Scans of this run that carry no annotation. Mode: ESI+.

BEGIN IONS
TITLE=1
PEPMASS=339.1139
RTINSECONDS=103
337.1086 100
176.1110 10
171.0777 8
163.0773 15
156.0785 27
139.0413 12
120.0827 20
110.0725 20
105.0342 23
72.0844 5
END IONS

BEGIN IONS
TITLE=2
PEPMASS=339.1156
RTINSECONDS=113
337.1090 100
215.0248 5
163.0764 14
151.0428 5
105.0342 16
END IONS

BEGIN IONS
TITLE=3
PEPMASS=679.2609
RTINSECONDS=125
367.1446 4
366.1457 22
365.1411 100
338.1123 14
337.1104 53
END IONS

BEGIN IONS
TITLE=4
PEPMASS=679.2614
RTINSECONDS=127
367.1450 3
366.1441 21
365.1406 100
338.1179 12
337.1102 51
END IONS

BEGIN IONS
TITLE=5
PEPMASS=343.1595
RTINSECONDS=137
185.0846 73
181.0534 8
170.0599 7
169.0525 3
164.0805 8
163.0781 100
154.0645 21
153.0568 37
125.0613 11
106.0386 7
105.0355 88
95.0522 3
86.0977 5
END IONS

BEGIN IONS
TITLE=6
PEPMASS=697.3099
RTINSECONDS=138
496.1989 4
495.1953 10
447.2715 5
446.2683 39
429.2571 5
428.2533 12
381.1244 16
366.1524 5
337.1146 18
333.1798 13
330.1938 5
329.1839 12
316.1483 4
315.1698 5
292.1067 19
275.0979 15
274.0960 100
256.0867 11
229.1433 4
228.1386 13
219.1381 14
215.0643 5
214.0750 12
211.1147 4
204.0907 31
197.0477 18
196.0636 9
186.0783 7
179.0372 13
168.0694 5
167.0375 29
138.0595 9
130.0525 4
126.0569 10
123.0464 5
121.0314 10
END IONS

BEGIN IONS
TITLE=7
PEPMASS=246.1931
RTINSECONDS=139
132.1036 11
109.0678 4
99.0470 6
95.0518 29
87.1021 8
86.0984 100
END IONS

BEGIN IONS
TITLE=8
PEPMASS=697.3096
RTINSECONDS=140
649.3541 6
495.1985 4
447.2715 10
446.2692 33
429.2675 7
428.2566 16
366.1415 6
337.1116 17
333.1807 6
329.1914 13
316.1434 5
315.1722 5
292.1078 33
275.1032 9
274.0974 100
256.0855 13
232.0825 7
228.1371 20
219.1389 15
215.0555 4
211.1154 5
205.0934 5
204.0882 9
201.1306 5
197.0481 20
186.0785 10
184.0618 5
179.0386 9
172.0640 9
169.0617 4
167.0364 22
151.0424 5
144.0671 7
126.0569 10
121.0304 11
86.1011 6
END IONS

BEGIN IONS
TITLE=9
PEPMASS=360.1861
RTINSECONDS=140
197.1306 4
197.0828 4
196.1411 4
182.0537 11
181.0532 100
171.0679 6
164.0805 3
163.0779 49
153.0585 3
151.0456 4
140.0483 4
128.0726 3
125.0611 3
110.0739 3
106.0385 6
105.0354 38
END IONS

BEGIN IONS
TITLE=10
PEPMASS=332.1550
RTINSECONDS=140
167.0723 11
150.0647 6
149.0622 100
137.0621 8
105.0357 26
END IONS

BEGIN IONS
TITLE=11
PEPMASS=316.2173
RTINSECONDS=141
316.2167 6
150.0658 11
149.0625 100
128.1090 3
123.1188 10
115.0415 6
106.0389 3
105.0352 34
102.0932 34
84.0834 3
81.0719 3
END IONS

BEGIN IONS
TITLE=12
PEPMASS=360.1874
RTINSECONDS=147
208.1005 6
191.0776 7
167.0737 33
164.0797 8
163.0793 100
129.1051 7
123.0451 6
106.0383 8
105.0349 46
86.0970 6
84.0478 5
END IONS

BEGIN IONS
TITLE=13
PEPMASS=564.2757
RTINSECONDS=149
552.2452 3
535.1359 3
533.2822 3
517.1319 5
403.0951 2
392.2013 2
389.2362 7
371.2244 8
365.1414 2
353.2148 10
338.1159 3
337.1106 16
323.2032 48
323.1603 4
277.1963 5
257.1914 3
252.1339 14
251.1302 100
245.1890 7
230.1417 7
217.1231 13
212.1332 3
210.1154 5
196.1370 12
194.1217 2
164.1095 7
86.0986 3
END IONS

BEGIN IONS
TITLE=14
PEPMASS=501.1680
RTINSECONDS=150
501.1681 100
486.1445 1
472.1220 1
471.1257 1
445.1004 1
411.1328 1
403.0987 1
387.1169 1
367.2014 1
317.0908 3
301.0851 1
268.0779 2
259.0722 2
258.0670 1
251.1279 1
232.0630 1
219.0203 1
211.0647 1
207.0663 1
206.0578 2
201.0104 1
191.0305 1
187.0912 1
186.0884 2
185.0850 10
183.1189 1
181.1290 1
173.1319 1
170.0601 1
157.0991 1
154.0621 1
153.0575 2
125.0629 1
END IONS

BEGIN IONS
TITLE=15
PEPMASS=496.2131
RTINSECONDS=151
403.0977 4
351.1136 2
281.1072 5
268.0753 5
267.1267 2
263.0970 4
259.0692 3
251.1300 8
251.0956 3
227.0952 10
219.0233 2
209.0854 8
197.0838 8
195.0685 2
194.0597 4
186.0863 9
185.0844 100
170.0600 6
167.0736 5
154.0641 7
153.0580 18
133.0530 4
125.0616 3
115.0405 5
END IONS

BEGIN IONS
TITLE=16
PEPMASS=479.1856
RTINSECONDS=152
299.1203 6
281.1068 24
264.0990 6
263.0952 33
251.1306 26
251.0964 26
235.1013 21
228.0972 8
227.0963 59
223.1005 11
221.0859 13
219.1037 7
210.0884 11
209.0849 100
208.0743 7
198.0873 7
197.0843 81
196.0762 8
195.0670 19
194.0611 81
192.0823 10
186.0878 7
185.0843 94
182.0601 13
181.0899 13
179.0729 6
178.0659 27
170.0603 12
167.0733 43
154.0641 10
153.0576 25
133.0533 7
115.0418 7
97.0309 9
87.0460 6
85.0312 11
END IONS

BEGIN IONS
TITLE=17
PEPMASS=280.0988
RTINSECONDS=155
280.0986 3
214.1200 4
213.1179 19
206.0446 3
205.0509 7
204.0480 71
186.0367 15
158.0102 2
157.0175 5
156.0146 54
125.0921 8
125.0755 4
124.0895 100
123.0808 4
122.0735 7
120.0587 3
110.0623 5
109.0498 5
108.0468 59
107.0632 2
95.0623 5
93.0565 4
92.0518 38
80.0518 2
END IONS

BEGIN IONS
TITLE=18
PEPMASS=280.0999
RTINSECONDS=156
280.1010 3
214.1205 3
213.1180 18
206.0450 3
205.0509 6
204.0479 59
186.0372 14
157.0176 4
156.0148 49
125.0922 9
125.0758 3
124.0896 100
123.0812 4
122.0739 9
120.0580 3
110.0619 6
109.0502 5
108.0469 61
107.0621 3
95.0629 5
93.0563 4
92.0517 35
END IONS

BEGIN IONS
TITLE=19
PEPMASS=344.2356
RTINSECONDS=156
327.2119 3
187.1562 12
186.1528 100
177.1137 3
168.1398 2
164.0810 3
163.0786 18
133.0882 9
130.0890 3
105.0364 13
89.0623 14
END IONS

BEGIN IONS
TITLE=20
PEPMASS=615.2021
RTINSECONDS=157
339.1438 2
339.1174 2
338.1151 25
337.1121 100
302.0807 2
301.0794 14
279.0950 2
END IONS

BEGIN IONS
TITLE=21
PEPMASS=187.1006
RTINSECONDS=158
180.0487 6
141.0709 5
133.0669 5
123.0833 92
109.0667 5
107.0529 4
105.0722 21
105.0456 11
99.0835 5
97.0657 6
96.0904 9
95.0885 100
95.0532 13
93.0728 14
82.0762 5
81.0726 38
79.0567 30
67.0577 19
END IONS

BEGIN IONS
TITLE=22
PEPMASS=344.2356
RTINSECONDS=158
188.1318 10
187.1565 9
186.1531 100
170.1205 4
163.0792 17
133.0892 7
130.0904 2
128.1109 3
106.0401 3
105.0359 13
89.0620 7
END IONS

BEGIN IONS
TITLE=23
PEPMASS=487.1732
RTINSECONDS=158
303.0775 5
302.0817 12
301.0798 100
226.0311 2
210.0875 4
209.0831 41
END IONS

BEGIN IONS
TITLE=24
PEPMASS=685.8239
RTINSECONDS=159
666.2935 3
504.2777 2
503.1376 4
501.1607 3
455.7255 2
429.2282 3
428.2235 5
425.1536 2
411.1425 3
410.1860 4
409.1942 25
407.2429 3
389.2383 3
371.2258 3
330.2101 3
323.2031 3
279.0991 8
244.1488 2
244.0995 6
231.1019 3
218.1253 14
217.1225 100
217.0795 2
207.1453 2
204.0928 3
199.1121 7
192.1041 2
187.1078 3
145.0546 3
116.0725 2
70.0686 8
END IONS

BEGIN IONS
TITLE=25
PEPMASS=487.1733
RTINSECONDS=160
304.1971 2
303.1968 10
303.0808 6
302.0832 18
301.0799 100
243.0860 4
226.0303 4
210.0897 5
209.0826 41
151.0938 3
146.0722 2
144.1042 25
129.1055 3
86.0990 2
END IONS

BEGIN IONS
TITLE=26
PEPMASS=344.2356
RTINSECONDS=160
189.1328 4
188.1333 73
187.1539 14
186.1530 73
170.1208 32
164.0801 11
163.0782 84
163.0431 4
130.0883 4
129.1149 3
128.1093 27
123.0462 6
120.0852 3
114.0587 5
106.0400 8
105.0359 100
91.0579 3
84.0826 3
END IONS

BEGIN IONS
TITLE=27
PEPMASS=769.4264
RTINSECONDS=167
769.4233 15
751.4122 11
589.3574 10
554.3389 39
553.3369 100
535.3254 25
533.2837 9
524.3301 24
523.3254 86
515.2725 9
487.2760 12
445.3102 10
434.2767 22
416.2632 23
404.2624 38
392.2025 13
371.2278 13
353.2173 13
343.2293 19
336.2055 19
335.2038 73
325.2207 15
317.1921 37
308.2123 10
307.2088 67
306.1981 10
305.1924 68
289.1970 17
279.2139 10
277.1982 52
230.1441 13
227.1786 11
219.1410 19
199.1853 10
196.1378 30
194.1207 9
END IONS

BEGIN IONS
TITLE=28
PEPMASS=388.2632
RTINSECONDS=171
371.2353 9
327.2120 4
243.1340 4
221.1420 3
212.1332 4
195.1300 3
177.1176 21
159.0920 3
140.0728 3
134.0905 3
133.0890 88
120.0816 3
117.0945 3
110.0748 5
90.0667 7
89.0626 100
86.0990 3
END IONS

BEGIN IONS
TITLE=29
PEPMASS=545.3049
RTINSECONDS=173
371.2422 4
338.1162 21
337.1124 100
337.0507 4
332.1674 4
321.1302 3
316.1172 3
305.0969 3
303.1567 3
302.1559 15
286.1464 12
284.1578 5
283.1581 18
260.1670 3
240.1404 3
233.0843 18
229.1172 4
227.1111 7
213.1283 13
201.1275 6
199.1134 6
187.1467 5
187.0739 5
183.1183 4
181.0545 3
175.0913 7
171.1161 15
159.0882 3
151.0441 5
149.0618 5
147.1162 4
147.0789 14
143.1224 10
130.0511 4
86.1002 7
70.0661 3
END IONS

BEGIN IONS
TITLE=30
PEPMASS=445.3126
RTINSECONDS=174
266.1540 5
265.1496 35
248.1421 2
247.1394 9
233.0863 3
229.1591 15
229.1293 3
228.1829 5
227.1808 46
219.1389 23
217.1250 6
213.1651 6
211.1161 2
201.1300 10
200.1872 10
199.1853 100
199.1171 5
193.0903 13
189.0951 3
187.1146 5
186.1275 9
185.1692 8
175.0814 6
173.1354 3
169.1010 3
159.1200 3
159.0851 3
147.0832 3
145.0687 3
141.1060 3
120.0684 6
111.0482 4
87.1027 2
86.0986 56
72.0836 9
70.0674 4
END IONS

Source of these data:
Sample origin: Homo sapiens
MS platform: maXis
Study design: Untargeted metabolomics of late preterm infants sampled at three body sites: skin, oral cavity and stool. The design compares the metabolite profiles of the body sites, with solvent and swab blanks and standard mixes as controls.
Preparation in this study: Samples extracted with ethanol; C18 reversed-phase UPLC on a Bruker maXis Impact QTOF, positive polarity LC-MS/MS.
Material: feces
Clinical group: healthy late preterm infant
Method: C18 RP-UPLC maXis Impact positive mode
Repository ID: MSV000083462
